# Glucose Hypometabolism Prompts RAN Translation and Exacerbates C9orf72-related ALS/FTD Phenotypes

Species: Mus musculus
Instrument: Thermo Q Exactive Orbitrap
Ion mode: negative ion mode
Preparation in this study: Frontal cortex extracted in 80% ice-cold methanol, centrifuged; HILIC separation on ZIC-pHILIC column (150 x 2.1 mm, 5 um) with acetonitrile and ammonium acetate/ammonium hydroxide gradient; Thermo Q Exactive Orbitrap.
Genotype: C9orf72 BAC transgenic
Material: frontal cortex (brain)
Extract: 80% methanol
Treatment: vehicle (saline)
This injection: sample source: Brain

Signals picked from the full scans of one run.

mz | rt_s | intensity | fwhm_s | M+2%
404.014 | 651 | 3.5e5 | 13 | -
382.032 | 652 | 3.5e5 | 10 | 32
346.055 | 653 | 4.5e7 | 12 | 2
218.035 | 653 | 4.3e6 | 11 | 34
693.118 | 653 | 3.0e6 | 8 | 5
538.082 | 653 | 1.1e6 | 10 | 4
536.066 | 653 | 5.7e5 | 10 | -
168.043 | 654 | 4.8e6 | 12 | -
529.121 | 654 | 1.0e6 | 8 | 5
242.080 | 655 | 6.2e6 | 14 | 1
112.051 | 655 | 1.6e6 | 20 | -
286.060 | 658 | 9.9e5 | 13 | -
270.946 | 659 | 2.4e6 | 14 | 92
653.139 | 659 | 1.2e6 | 12 | 7
88.004 | 659 | 6.4e5 | 174 | -
134.047 | 659 | 4.1e5 | 585 | -
386.002 | 662 | 7.1e5 | 8 | 93
306.076 | 664 | 6.3e7 | 13 | 4
155.001 | 665 | 2.1e6 | 14 | -
613.159 | 665 | 1.6e6 | 10 | 10
328.058 | 665 | 6.1e5 | 13 | 5
130.087 | 665 | 6.1e5 | 19 | -
254.951 | 668 | 1.3e6 | 7 | 92
482.108 | 668 | 4.4e5 | 14 | -
365.035 | 670 | 6.5e5 | 20 | -
338.073 | 671 | 8.1e5 | 13 | -
112.051 | 673 | 1.4e6 | 7 | -
375.037 | 673 | 9.3e5 | 18 | -
228.049 | 673 | 5.4e5 | 14 | -
145.997 | 673 | 5.3e5 | 5 | -
174.962 | 673 | 4.5e5 | 26 | -
168.028 | 673 | 4.1e5 | 15 | -
129.019 | 674 | 1.5e6 | 12 | -
315.081 | 674 | 1.1e6 | 9 | -
253.002 | 674 | 1.1e6 | 21 | -
147.043 | 674 | 1.0e6 | 11 | -
175.086 | 674 | 8.3e5 | 9 | -
437.019 | 674 | 6.0e5 | 14 | -
146.046 | 676 | 2.6e8 | 11 | 1
128.035 | 676 | 1.7e7 | 19 | 1
